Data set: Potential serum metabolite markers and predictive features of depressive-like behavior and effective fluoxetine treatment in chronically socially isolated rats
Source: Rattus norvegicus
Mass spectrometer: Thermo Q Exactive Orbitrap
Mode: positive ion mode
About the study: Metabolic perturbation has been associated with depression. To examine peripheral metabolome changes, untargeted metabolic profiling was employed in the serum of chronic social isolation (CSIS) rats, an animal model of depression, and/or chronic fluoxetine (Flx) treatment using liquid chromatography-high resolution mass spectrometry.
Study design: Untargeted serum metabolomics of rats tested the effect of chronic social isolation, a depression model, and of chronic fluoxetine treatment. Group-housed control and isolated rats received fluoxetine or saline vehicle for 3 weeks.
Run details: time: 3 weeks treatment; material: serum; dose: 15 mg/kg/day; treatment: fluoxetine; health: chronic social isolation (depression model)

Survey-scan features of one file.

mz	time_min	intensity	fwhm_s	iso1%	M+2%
299.3047	4.32	5.4e5	13	-	-
232.1538	4.32	3.1e5	13	-	-
86.0598	4.32	3.0e5	227	-	-
244.2265	4.32	2.3e5	26	-	-
522.2845	4.32	1.4e5	16	-	-
219.1736	4.32	1.1e5	13	-	-
205.1332	4.32	9.3e4	10	-	-
83.0514	4.32	7.9e4	20	-	-
414.1293	4.32	7.1e4	13	-	-
61.0418	4.32	6.5e4	13	-	-
647.3370	4.32	6.0e4	16	-	-
174.0757	4.32	4.4e4	13	-	-
150.0546	4.37	1.1e6	26	10	-
168.0651	4.37	9.6e5	20	10	-
233.1125	4.37	1.6e5	17	-	-
146.0597	4.37	1.5e5	17	-	-
184.0600	4.37	1.2e5	23	-	-
531.3085	4.37	1.1e5	20	-	-
236.0215	4.37	9.9e4	17	-	-
288.2883	4.37	8.3e4	13	-	-
454.2936	4.37	8.1e4	13	-	-
162.0546	4.37	6.3e4	17	-	-
122.0597	4.37	6.3e4	23	-	-
242.0111	4.37	5.5e4	17	-	-
163.0419	4.37	3.9e4	13	-	-
132.0805	4.37	3.3e4	23	-	-
197.0737	4.37	3.2e4	13	-	-
175.1308	4.37	2.3e4	30	-	-
101.0724	4.37	2.0e4	23	-	-
188.2004	4.43	1.0e6	13	-	-
137.0455	4.43	3.7e5	13	-	-
400.1144	4.43	3.2e5	23	20	27
251.0765	4.43	2.6e5	13	-	-
304.1282	4.43	2.3e5	16	-	-
174.0504	4.43	1.3e5	13	-	-
217.0560	4.43	1.2e5	13	-	-
256.2621	4.43	1.1e5	13	-	-
229.1180	4.43	1.0e5	16	-	-
265.1285	4.43	9.8e4	20	-	-
515.3135	4.43	8.7e4	39	-	-
247.0379	4.43	7.0e4	20	-	-
286.2369	4.43	6.6e4	17	-	-
235.0890	4.43	6.0e4	20	-	-
253.0476	4.43	5.7e4	13	-	-
211.1074	4.43	3.5e4	33	-	-
126.0546	4.43	3.3e4	23	-	-
168.1380	4.43	3.0e4	33	-	-
306.0996	4.43	2.8e4	33	-	-
192.1378	4.43	2.7e4	23	-	-
80.0367	4.43	2.3e4	129	-	-
97.0394	4.43	2.3e4	82	-	-
83.0472	4.43	2.0e4	52	-	-
83.0579	4.49	3.8e5	20	-	-
271.2735	4.49	2.5e5	13	16	-
244.2627	4.49	1.6e5	17	-	-
423.2299	4.49	8.1e4	13	-	-
161.1069	4.49	7.1e4	20	-	-
222.1843	4.49	6.1e4	23	-	-
200.0913	4.49	4.2e4	23	-	-
272.1232	4.49	4.1e4	20	-	-
186.0756	4.49	2.9e4	23	-	-
396.1851	4.49	2.7e4	17	-	-
121.0718	4.49	2.6e4	43	-	-
329.1090	4.54	6.9e5	20	15	7
449.2454	4.54	5.2e5	13	27	-
230.2474	4.54	3.6e5	13	-	-
132.0441	4.54	2.7e5	26	-	-
196.1691	4.54	2.2e5	16	-	-
279.1153	4.54	2.1e5	16	-	-
368.3512	4.54	7.5e4	26	-	-
267.1333	4.54	7.0e4	30	-	-
354.1750	4.54	6.0e4	17	-	-
285.1434	4.54	5.9e4	23	-	-
248.1122	4.54	5.2e4	13	-	-
283.1214	4.54	3.3e4	20	-	-
251.1848	4.54	3.1e4	99	-	-
238.1400	4.54	2.5e4	20	-	-
281.0944	4.54	2.5e4	26	-	-
149.0706	4.54	2.5e4	26	-	-
104.1068	4.59	1.3e6	23	-	-
138.1274	4.59	8.9e5	16	9	-
334.2941	4.59	3.4e5	16	18	-
239.1201	4.59	1.6e5	13	-	-
133.0520	4.59	8.3e4	26	-	-
134.0666	4.59	8.0e4	23	-	-
434.3831	4.59	7.4e4	10	-	-
423.1935	4.59	5.5e4	20	-	-
194.0921	4.59	3.8e4	23	-	-
121.1009	4.59	3.0e4	23	-	-
175.0863	4.65	1.3e6	23	10	-
248.0692	4.65	1.2e6	23	9	4
151.0863	4.65	9.8e5	23	8	-
151.1227	4.65	5.5e5	23	10	-
312.1293	4.65	5.0e5	16	13	-
231.0428	4.65	3.9e5	23	-	-
150.1275	4.65	2.2e5	16	-	-
180.0876	4.65	2.1e5	20	-	-
134.0556	4.65	2.1e5	20	-	-
134.0651	4.65	2.0e5	26	-	-
134.0540	4.65	1.9e5	13	-	-
